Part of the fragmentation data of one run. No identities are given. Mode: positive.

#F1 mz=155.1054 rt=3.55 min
m=95.082 h=999
m=155.103 h=983
m=109.098 h=410
m=127.112 h=297
m=99.077 h=240
m=137.097 h=238
m=93.067 h=119
m=113.962 h=111
m=85.025 h=108
m=99.046 h=105
m=113.058 h=86
m=85.062 h=84
m=91.051 h=84
m=77.043 h=70
m=110.101 h=67
m=113.091 h=62
m=131.974 h=57
m=129.001 h=54

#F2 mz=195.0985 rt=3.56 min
m=195.097 h=999
m=135.044 h=148
m=185.100 h=97
m=142.055 h=87
m=159.115 h=84
m=151.148 h=81
m=105.068 h=74
m=168.145 h=74
m=185.051 h=68
m=107.037 h=61
m=167.139 h=61
m=189.008 h=61
m=153.038 h=55
m=154.996 h=52
m=176.051 h=52

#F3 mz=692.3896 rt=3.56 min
m=692.390 h=999
m=351.217 h=388
m=349.202 h=247
m=689.906 h=171
m=365.188 h=161
m=690.403 h=127
m=381.188 h=107
m=681.390 h=107
m=89.056 h=103
m=397.183 h=103
m=689.382 h=92
m=367.204 h=90
m=359.139 h=88
m=393.227 h=82
m=523.241 h=80
m=133.099 h=76
m=339.151 h=74
m=376.127 h=74

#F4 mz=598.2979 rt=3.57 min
m=184.073 h=999
m=598.301 h=739
m=595.357 h=245
m=596.347 h=79
m=185.074 h=49

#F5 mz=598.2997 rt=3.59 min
m=184.072 h=999
m=598.298 h=463
m=595.348 h=349
m=596.341 h=129
m=577.341 h=63
m=124.996 h=57
m=185.074 h=46

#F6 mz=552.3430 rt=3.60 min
m=89.057 h=999
m=549.295 h=976
m=133.085 h=692
m=155.100 h=633
m=550.315 h=633
m=184.076 h=574
m=535.323 h=515
m=550.278 h=414
m=533.303 h=408
m=199.126 h=355
m=243.148 h=349
m=221.136 h=337
m=177.111 h=313
m=367.180 h=313
m=267.162 h=278
m=207.153 h=266
m=287.127 h=266
m=215.073 h=248

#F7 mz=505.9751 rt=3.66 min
m=133.084 h=999
m=89.057 h=562
m=177.113 h=422
m=102.067 h=394
m=124.078 h=242
m=155.099 h=242
m=80.052 h=241
m=503.248 h=142
m=265.155 h=116
m=166.090 h=113
m=199.125 h=113
m=161.095 h=108
m=503.290 h=107
m=175.085 h=100
m=134.084 h=95
m=221.141 h=91
m=139.073 h=89
m=117.085 h=81

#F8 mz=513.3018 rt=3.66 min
m=133.084 h=999
m=177.111 h=904
m=89.057 h=707
m=166.088 h=520
m=155.099 h=387
m=511.324 h=304
m=80.052 h=289
m=146.095 h=279
m=131.070 h=257
m=144.077 h=228
m=165.086 h=225
m=206.140 h=206
m=221.140 h=193
m=511.274 h=187
m=111.070 h=178
m=102.064 h=171
m=254.149 h=159
m=168.101 h=152

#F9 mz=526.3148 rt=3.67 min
m=89.057 h=999
m=133.084 h=953
m=523.286 h=548
m=177.115 h=323
m=102.065 h=321
m=221.138 h=306
m=345.137 h=255
m=188.102 h=242
m=210.113 h=230
m=524.313 h=228
m=232.127 h=215
m=80.052 h=171
m=523.328 h=152
m=151.072 h=147
m=146.094 h=142
m=173.094 h=137
m=197.117 h=135
m=155.100 h=132

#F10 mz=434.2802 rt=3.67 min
m=133.089 h=999
m=89.058 h=841
m=415.251 h=450
m=223.095 h=400
m=245.138 h=391
m=432.224 h=366
m=318.213 h=350
m=419.252 h=316
m=162.087 h=308
m=177.089 h=308
m=213.110 h=308
m=249.152 h=308
m=131.083 h=300
m=151.112 h=283
m=225.117 h=275
m=228.150 h=275
m=369.236 h=275
m=389.211 h=275

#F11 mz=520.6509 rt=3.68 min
m=177.113 h=999
m=133.085 h=928
m=89.057 h=629
m=199.121 h=575
m=168.109 h=466
m=80.051 h=412
m=155.097 h=391
m=221.137 h=341
m=131.069 h=316
m=141.090 h=221
m=164.102 h=204
m=124.081 h=200
m=247.174 h=191
m=146.089 h=187
m=291.154 h=187
m=293.139 h=187
m=235.135 h=166
m=281.077 h=166

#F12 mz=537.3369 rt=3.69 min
m=537.330 h=999
m=535.318 h=933
m=89.056 h=508
m=133.084 h=484
m=177.112 h=392
m=534.300 h=238
m=309.196 h=137
m=188.102 h=123
m=87.042 h=121
m=117.091 h=121
m=199.124 h=120
m=149.093 h=114
m=155.096 h=101
m=210.106 h=101
m=144.076 h=97
m=231.099 h=97
m=237.099 h=97
m=85.063 h=88

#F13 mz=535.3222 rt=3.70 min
m=133.084 h=999
m=177.110 h=853
m=535.318 h=837
m=89.057 h=570
m=155.097 h=402
m=533.273 h=336
m=102.065 h=318
m=87.041 h=299
m=221.141 h=293
m=124.080 h=261
m=166.090 h=193
m=199.121 h=166
m=134.088 h=135
m=415.259 h=129
m=263.139 h=107
m=293.140 h=98
m=309.169 h=94
m=439.164 h=94

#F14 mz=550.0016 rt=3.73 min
m=177.112 h=999
m=133.084 h=875
m=155.101 h=770
m=547.288 h=501
m=124.080 h=418
m=80.052 h=414
m=89.057 h=363
m=548.289 h=291
m=548.329 h=287
m=102.067 h=280
m=199.123 h=276
m=87.040 h=265
m=181.046 h=254
m=489.246 h=254
m=166.085 h=236
m=210.126 h=214
m=533.307 h=214
m=243.149 h=203

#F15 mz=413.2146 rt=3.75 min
m=413.214 h=999
m=411.234 h=179
m=163.074 h=118
m=379.242 h=112
m=339.188 h=102
m=189.089 h=82
m=113.095 h=80
m=239.141 h=78
m=175.067 h=76
m=291.115 h=74
m=311.097 h=74
m=393.258 h=74
m=411.179 h=74
m=137.060 h=70
m=205.116 h=70
m=314.140 h=70
m=359.169 h=70
m=197.065 h=68

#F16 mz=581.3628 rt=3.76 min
m=579.350 h=999
m=133.084 h=855
m=581.363 h=697
m=177.114 h=390
m=89.058 h=338
m=124.078 h=311
m=155.098 h=311
m=221.141 h=256
m=184.069 h=227
m=199.125 h=219
m=80.052 h=180
m=578.319 h=156
m=146.090 h=155
m=265.163 h=144
m=144.074 h=131
m=102.065 h=117
m=86.095 h=106
m=243.155 h=95

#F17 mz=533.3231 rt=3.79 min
m=89.057 h=999
m=133.083 h=355
m=531.279 h=303
m=515.293 h=285
m=191.123 h=257
m=309.130 h=257
m=443.287 h=247
m=168.070 h=233
m=257.166 h=233
m=177.115 h=224
m=90.059 h=210
m=517.303 h=210
m=530.256 h=210
m=219.144 h=187
m=255.167 h=187
m=371.178 h=182
m=183.039 h=173
m=151.078 h=163

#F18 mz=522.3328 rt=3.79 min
m=519.297 h=999
m=133.086 h=853
m=89.056 h=427
m=177.111 h=416
m=520.294 h=406
m=451.248 h=328
m=155.098 h=323
m=87.039 h=276
m=501.230 h=276
m=149.098 h=250
m=221.138 h=234
m=123.038 h=218
m=519.227 h=218
m=335.126 h=208
m=111.072 h=203
m=307.186 h=203
m=321.192 h=203
m=309.192 h=198

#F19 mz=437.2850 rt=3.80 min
m=437.287 h=999
m=435.234 h=391
m=435.273 h=289
m=417.247 h=49
m=133.086 h=44
m=303.083 h=34
m=155.098 h=33
m=419.234 h=33
m=191.103 h=31
m=325.194 h=30
m=419.280 h=26
m=403.236 h=26
m=371.236 h=25
m=173.096 h=23
m=275.147 h=23
m=85.060 h=22
m=161.058 h=22
m=127.074 h=21

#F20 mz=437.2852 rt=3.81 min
m=437.285 h=999
m=435.268 h=411
m=435.236 h=375
m=435.200 h=110
m=377.230 h=50
m=89.057 h=46
m=419.264 h=45
m=193.121 h=28
m=401.230 h=28
m=177.113 h=27
m=149.095 h=26
m=146.095 h=26
m=268.117 h=25
m=283.114 h=25
m=391.252 h=24
m=153.086 h=22
m=417.247 h=22
m=416.246 h=21

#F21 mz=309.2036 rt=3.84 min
m=309.204 h=999
m=307.189 h=563
m=291.187 h=372
m=209.152 h=131
m=291.241 h=128
m=292.196 h=119
m=291.161 h=113
m=177.124 h=107
m=227.169 h=105
m=262.130 h=105
m=135.116 h=102
m=275.201 h=102
m=153.085 h=96
m=189.033 h=96
m=191.150 h=90
m=193.115 h=90
m=232.186 h=90
m=293.170 h=90

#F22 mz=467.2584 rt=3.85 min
m=467.259 h=999
m=465.275 h=345
m=251.125 h=285
m=464.272 h=204
m=171.098 h=122
m=291.158 h=105
m=367.221 h=103
m=252.129 h=97
m=146.096 h=81
m=225.114 h=81
m=365.184 h=79
m=209.126 h=78
m=179.107 h=74
m=191.138 h=74
m=293.140 h=73
m=125.057 h=71
m=433.285 h=71
m=447.226 h=71

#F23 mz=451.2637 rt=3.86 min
m=451.267 h=999
m=449.251 h=576
m=335.184 h=224
m=393.225 h=171
m=349.200 h=55
m=249.151 h=53
m=133.093 h=48
m=431.263 h=45
m=245.141 h=40
m=433.250 h=38
m=377.194 h=38
m=391.215 h=37
m=261.164 h=37
m=395.228 h=35
m=431.192 h=34
m=249.116 h=33
m=151.073 h=33
m=151.115 h=33

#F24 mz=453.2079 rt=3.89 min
m=451.264 h=999
m=453.207 h=649
m=335.185 h=127
m=309.168 h=106
m=209.078 h=103
m=433.256 h=93
m=450.251 h=71
m=393.219 h=61
m=251.118 h=54
m=109.061 h=52
m=437.247 h=49
m=235.095 h=45
m=336.190 h=44
m=347.220 h=44

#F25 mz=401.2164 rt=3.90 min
m=125.094 h=999
m=383.202 h=736
m=171.104 h=683
m=213.112 h=605
m=83.082 h=500
m=111.077 h=456
m=153.095 h=447
m=213.043 h=447
m=233.093 h=447
m=315.105 h=447
m=399.253 h=429
m=85.055 h=421
m=227.137 h=403
m=141.090 h=377
m=199.131 h=377
m=271.800 h=377
m=189.105 h=368
m=399.219 h=368

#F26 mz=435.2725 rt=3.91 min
m=435.269 h=999
m=433.253 h=384
m=401.221 h=60
m=245.135 h=51
m=377.231 h=44
m=213.117 h=36
m=375.229 h=31
m=243.129 h=31
m=235.091 h=30
m=419.280 h=29
m=153.091 h=27
m=385.114 h=27
m=379.865 h=27
m=231.127 h=26
m=377.191 h=26
m=125.097 h=24
m=130.093 h=24
m=415.195 h=24

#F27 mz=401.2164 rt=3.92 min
m=401.222 h=999
m=383.248 h=141
m=383.214 h=114
m=346.205 h=105
m=125.091 h=99
m=157.087 h=99
m=171.100 h=94
m=115.959 h=93
m=175.093 h=86
m=227.127 h=86
m=381.248 h=75
m=193.122 h=70
m=155.104 h=69
m=107.081 h=65
m=243.107 h=62
m=83.078 h=60
m=151.073 h=60
m=293.212 h=60

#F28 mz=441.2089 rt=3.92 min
m=441.212 h=999
m=439.231 h=125
m=209.113 h=50
m=211.097 h=50
m=192.094 h=49
m=283.133 h=49
m=227.058 h=48
m=217.186 h=46
m=181.024 h=45
m=439.177 h=45
m=322.968 h=42
m=372.197 h=42
m=193.119 h=41
m=232.140 h=41
m=127.072 h=40
m=209.158 h=40
m=143.114 h=37
m=221.147 h=37

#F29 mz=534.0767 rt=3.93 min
m=177.111 h=999
m=133.085 h=955
m=89.056 h=855
m=531.254 h=563
m=80.052 h=463
m=531.287 h=326
m=532.286 h=321
m=221.139 h=281
m=102.067 h=266
m=146.094 h=245
m=151.074 h=226
m=532.195 h=202
m=168.111 h=197
m=124.082 h=192
m=531.414 h=176
m=190.120 h=174
m=531.331 h=158
m=147.116 h=147

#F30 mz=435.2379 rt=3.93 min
m=435.238 h=999
m=433.237 h=358
m=319.149 h=203
m=377.231 h=160
m=155.106 h=110
m=377.188 h=95
m=415.245 h=84
m=401.212 h=70
m=213.104 h=67
m=419.277 h=67
m=433.166 h=62
m=227.130 h=60
m=133.085 h=58
m=147.117 h=52
m=167.103 h=52
m=209.082 h=49
m=143.081 h=48
m=415.315 h=46

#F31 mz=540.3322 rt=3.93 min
m=537.336 h=999
m=538.344 h=394
m=133.084 h=389
m=89.058 h=291
m=210.112 h=182
m=146.093 h=149
m=155.100 h=147
m=212.131 h=131
m=166.093 h=125
m=166.081 h=123
m=149.089 h=119
m=221.135 h=117
m=125.094 h=113
m=305.172 h=113
m=503.323 h=113
m=537.267 h=105
m=177.118 h=103
m=135.078 h=97

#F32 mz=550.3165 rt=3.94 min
m=89.056 h=999
m=221.135 h=636
m=547.308 h=593
m=133.085 h=564
m=188.103 h=507
m=155.103 h=488
m=491.262 h=349
m=177.112 h=306
m=146.091 h=292
m=515.306 h=287
m=179.101 h=282
m=124.078 h=277
m=195.104 h=277
m=232.131 h=268
m=349.204 h=268
m=125.091 h=263
m=547.253 h=239
m=533.296 h=229

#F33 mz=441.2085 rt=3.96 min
m=441.211 h=999
m=109.061 h=69
m=227.131 h=61
m=135.082 h=54
m=123.112 h=52
m=353.172 h=50
m=245.075 h=48
m=391.249 h=47
m=127.076 h=45
m=153.088 h=44
m=268.038 h=44
m=125.054 h=42
m=265.102 h=42
m=423.196 h=42
m=305.173 h=41
m=99.031 h=39
m=102.068 h=38
m=155.064 h=38

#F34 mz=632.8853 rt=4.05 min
m=133.085 h=999
m=177.113 h=612
m=89.057 h=448
m=631.341 h=413
m=221.140 h=294
m=155.100 h=285
m=199.127 h=272
m=146.094 h=260
m=124.081 h=251
m=168.107 h=214
m=102.066 h=197
m=223.124 h=134
m=451.279 h=123
m=139.074 h=112
m=243.147 h=110
m=499.260 h=108
m=80.053 h=106
m=468.255 h=104

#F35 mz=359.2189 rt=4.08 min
m=359.222 h=999
m=163.081 h=210
m=131.085 h=180
m=357.218 h=174
m=107.086 h=147
m=225.094 h=144
m=155.070 h=134
m=341.205 h=124
m=184.100 h=115
m=99.039 h=111
m=207.174 h=108
m=308.153 h=108
m=171.088 h=105
m=301.174 h=105
m=338.195 h=102
m=277.212 h=98
m=189.130 h=95
m=208.115 h=95

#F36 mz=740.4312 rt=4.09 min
m=184.072 h=999
m=740.430 h=466
m=737.455 h=106
m=713.001 h=91
m=166.065 h=88
m=737.338 h=88
m=269.140 h=82
m=350.203 h=80
m=385.126 h=77
m=455.253 h=77
m=162.052 h=75
m=275.111 h=75
m=405.177 h=75
m=391.212 h=73
m=127.071 h=71
m=163.071 h=71
m=247.248 h=71
m=346.077 h=71

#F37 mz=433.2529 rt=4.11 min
m=433.255 h=999
m=227.127 h=721
m=245.138 h=709
m=415.228 h=357
m=189.113 h=182
m=97.100 h=181
m=431.236 h=181
m=171.102 h=131
m=397.222 h=129
m=246.144 h=107
m=125.094 h=97
m=431.286 h=90
m=263.169 h=68
m=228.139 h=66
m=398.220 h=66
m=251.122 h=64
m=123.080 h=59
m=413.216 h=55

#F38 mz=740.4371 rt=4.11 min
m=184.071 h=999
m=740.438 h=483
m=455.226 h=239
m=738.442 h=224
m=737.377 h=191
m=135.091 h=149
m=507.259 h=131
m=292.098 h=125
m=185.075 h=122
m=291.232 h=119
m=405.196 h=110
m=736.403 h=107
m=433.329 h=104
m=471.183 h=104
m=235.093 h=101
m=156.099 h=98
m=340.159 h=98
m=193.069 h=95

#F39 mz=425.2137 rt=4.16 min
m=425.211 h=999
m=423.266 h=321
m=107.085 h=159
m=93.056 h=135
m=423.206 h=122
m=224.096 h=105
m=297.182 h=100
m=341.160 h=92
m=124.084 h=90
m=230.096 h=87
m=185.121 h=85
m=307.195 h=85
m=349.204 h=82
m=213.161 h=77
m=237.148 h=77
m=275.168 h=77
m=139.113 h=75
m=156.135 h=72

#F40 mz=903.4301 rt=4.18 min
m=471.189 h=999
m=472.193 h=274
m=227.060 h=130
m=245.070 h=129
m=301.096 h=124
m=455.235 h=83
m=903.432 h=67
m=283.086 h=64
m=209.047 h=40

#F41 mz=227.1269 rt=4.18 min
m=227.126 h=999
m=125.099 h=105
m=151.107 h=85
m=171.106 h=85
m=99.080 h=83
m=175.086 h=83
m=153.131 h=74
m=207.134 h=68
m=218.088 h=65
m=189.084 h=63
m=190.123 h=63
m=144.106 h=60
m=153.092 h=60
m=97.097 h=54
m=160.973 h=54
m=191.136 h=48
m=209.153 h=46

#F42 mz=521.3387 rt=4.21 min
m=519.289 h=999
m=519.327 h=869
m=518.305 h=140
m=149.097 h=118
m=87.042 h=105
m=484.318 h=99
m=487.337 h=99
m=95.086 h=88
m=161.094 h=86
m=144.078 h=82
m=183.101 h=82
m=102.061 h=80
m=469.327 h=80
m=93.066 h=77
m=242.156 h=74
m=501.275 h=72
m=133.083 h=71
m=251.122 h=71

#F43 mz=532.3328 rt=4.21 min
m=529.318 h=999
m=517.312 h=890
m=393.188 h=770
m=175.148 h=699
m=293.174 h=530
m=295.161 h=500
m=210.136 h=489
m=495.259 h=470
m=403.249 h=460
m=361.199 h=430
m=511.298 h=430
m=289.136 h=419
m=99.041 h=410
m=101.056 h=410
m=509.291 h=400
m=373.230 h=390
m=419.236 h=380
m=416.248 h=370

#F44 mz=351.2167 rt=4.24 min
m=351.211 h=999
m=349.190 h=500
m=215.058 h=126
m=159.117 h=120
m=315.231 h=120
m=191.066 h=116
m=333.218 h=110
m=203.104 h=107
m=85.066 h=104
m=86.100 h=98
m=133.103 h=98
m=236.141 h=98
m=174.100 h=95
m=231.057 h=95
m=107.088 h=92
m=211.110 h=89
m=197.103 h=83
m=111.079 h=80

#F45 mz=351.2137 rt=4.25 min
m=349.196 h=999
m=351.211 h=801
m=333.236 h=144
m=107.084 h=134
m=141.053 h=123
m=341.123 h=120
m=297.193 h=112
m=333.193 h=104
m=147.073 h=99
m=245.172 h=99
m=224.077 h=88
m=248.029 h=83
m=293.180 h=77
m=165.094 h=75
m=299.204 h=75
m=261.041 h=69
m=263.121 h=69
m=211.096 h=67

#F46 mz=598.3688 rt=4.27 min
m=595.345 h=999
m=596.356 h=388
m=596.307 h=298
m=133.083 h=232
m=381.220 h=217
m=187.111 h=211
m=437.253 h=162
m=577.335 h=162
m=529.274 h=159
m=373.208 h=156
m=395.234 h=127
m=336.185 h=122
m=395.206 h=122
m=509.334 h=122
m=285.176 h=119
m=149.092 h=116
m=335.171 h=116
m=379.208 h=116

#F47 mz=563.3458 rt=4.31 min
m=563.352 h=999
m=561.333 h=830
m=560.325 h=126
m=165.087 h=105
m=251.122 h=102
m=133.085 h=93
m=95.047 h=81
m=123.080 h=81
m=183.095 h=74
m=417.226 h=73
m=447.258 h=70
m=512.473 h=67
m=547.362 h=67
m=525.266 h=66
m=377.221 h=64
m=174.120 h=61
m=505.256 h=60
m=157.070 h=57

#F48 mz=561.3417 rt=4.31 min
m=561.338 h=999
m=559.323 h=812
m=133.084 h=308
m=125.093 h=187
m=367.246 h=158
m=387.236 h=145
m=541.309 h=145
m=193.124 h=142
m=87.046 h=140
m=245.165 h=129
m=558.299 h=129
m=421.251 h=121
m=257.178 h=116
m=341.188 h=113
m=542.312 h=113
m=465.272 h=108
m=247.093 h=105
m=143.108 h=100

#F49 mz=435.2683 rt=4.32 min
m=435.271 h=999
m=433.255 h=267
m=433.221 h=144
m=153.094 h=28
m=426.217 h=25
m=123.036 h=25
m=213.109 h=25
m=223.135 h=24
m=163.076 h=22
m=123.078 h=21
m=242.169 h=21
m=101.066 h=18
m=355.205 h=18
m=305.167 h=18
m=184.139 h=18
m=232.184 h=18
m=417.265 h=17
m=143.101 h=17

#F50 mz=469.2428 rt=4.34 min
m=469.238 h=999
m=467.227 h=430
m=467.295 h=251
m=163.107 h=196
m=123.046 h=156
m=325.214 h=147
m=85.063 h=141
m=205.114 h=139
m=305.143 h=133
m=414.225 h=133
m=304.158 h=130
m=466.294 h=127
m=451.286 h=121
m=81.065 h=113
m=281.131 h=113
m=216.088 h=110
m=293.688 h=110
m=97.028 h=107

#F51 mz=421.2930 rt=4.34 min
m=419.240 h=999
m=421.290 h=871
m=401.266 h=161
m=419.172 h=159
m=206.093 h=116
m=403.287 h=116
m=167.102 h=114
m=213.112 h=114
m=255.062 h=104
m=381.140 h=102
m=121.100 h=97
m=125.098 h=95
m=387.205 h=93
m=361.230 h=90
m=81.059 h=88
m=143.111 h=81
m=221.155 h=81
m=259.064 h=81

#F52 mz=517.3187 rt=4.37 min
m=515.300 h=999
m=515.250 h=644
m=514.628 h=477
m=329.170 h=376
m=165.126 h=354
m=441.257 h=354
m=462.284 h=354
m=499.241 h=354
m=135.078 h=333
m=514.284 h=333
m=480.293 h=326
m=245.135 h=311
m=95.046 h=304
m=397.238 h=297
m=131.066 h=289
m=137.094 h=289
m=83.048 h=282
m=267.130 h=282

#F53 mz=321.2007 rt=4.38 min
m=321.203 h=999
m=211.097 h=153
m=239.109 h=112
m=303.190 h=109
m=97.102 h=106
m=319.182 h=106
m=247.105 h=101
m=207.062 h=90
m=277.140 h=90
m=257.205 h=85
m=276.154 h=85
m=221.091 h=82
m=95.084 h=79
m=277.181 h=79
m=289.149 h=79
m=219.090 h=76
m=305.184 h=74
m=261.182 h=71

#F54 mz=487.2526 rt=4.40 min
m=227.127 h=999
m=469.239 h=635
m=299.144 h=433
m=470.242 h=428
m=245.137 h=359
m=485.293 h=287
m=225.108 h=233
m=151.109 h=164
m=484.285 h=164
m=300.160 h=152
m=109.101 h=149
m=133.102 h=138
m=161.094 h=135
m=355.223 h=135
m=190.114 h=109
m=205.114 h=109
m=197.103 h=106
m=279.169 h=106

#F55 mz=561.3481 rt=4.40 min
m=559.323 h=999
m=561.342 h=855
m=293.170 h=200
m=227.123 h=195
m=370.169 h=179
m=335.184 h=170
m=558.315 h=165
m=121.066 h=152
m=117.086 h=149
m=184.070 h=144
m=231.133 h=144
m=382.203 h=130
m=297.189 h=128
m=489.275 h=125
m=133.086 h=123
m=546.350 h=123
m=139.075 h=120
m=503.288 h=117

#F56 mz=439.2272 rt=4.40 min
m=439.230 h=999
m=437.250 h=325
m=437.279 h=153
m=267.119 h=113
m=437.213 h=102
m=436.277 h=68
m=419.282 h=58
m=89.059 h=56
m=294.117 h=55
m=429.191 h=55
m=125.090 h=53
m=249.200 h=50
m=245.045 h=49
m=108.086 h=47
m=231.153 h=47
m=281.182 h=47
m=385.293 h=47
m=387.242 h=47

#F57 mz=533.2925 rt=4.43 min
m=531.295 h=999
m=477.278 h=660
m=531.354 h=548
m=217.107 h=529
m=125.057 h=490
m=515.298 h=457
m=355.213 h=444
m=245.135 h=385
m=335.175 h=326
m=153.054 h=313
m=371.163 h=313
m=517.331 h=313
m=377.183 h=307
m=419.247 h=294
m=183.097 h=281
m=357.224 h=274
m=177.113 h=261
m=333.171 h=261

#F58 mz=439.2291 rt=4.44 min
m=439.229 h=999
m=436.269 h=183
m=437.254 h=171
m=267.122 h=81
m=147.081 h=62
m=387.222 h=60
m=167.109 h=58
m=294.103 h=57
m=207.104 h=53
m=199.147 h=52
m=421.249 h=52
m=166.971 h=50
m=111.075 h=49
m=158.076 h=46
m=271.139 h=46
m=325.095 h=45
m=390.235 h=44
m=95.051 h=42

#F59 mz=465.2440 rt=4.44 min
m=465.246 h=999
m=463.275 h=360
m=321.167 h=121
m=133.102 h=105
m=447.318 h=100
m=223.089 h=90
m=183.107 h=81
m=187.154 h=81
m=195.105 h=79
m=201.131 h=79
m=447.234 h=79
m=462.261 h=79
m=207.101 h=77
m=267.159 h=77
m=320.204 h=77
m=175.149 h=73
m=243.104 h=73
m=275.155 h=73

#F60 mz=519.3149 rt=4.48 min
m=517.310 h=999
m=373.225 h=169
m=501.315 h=160
m=359.239 h=134
m=209.153 h=132
m=333.168 h=126
m=124.081 h=120
m=483.315 h=120
m=151.109 h=113
m=355.211 h=113
m=361.179 h=107
m=217.141 h=100
m=251.166 h=100
m=267.126 h=100
m=359.195 h=96
m=99.042 h=94
m=374.236 h=94
m=335.230 h=90
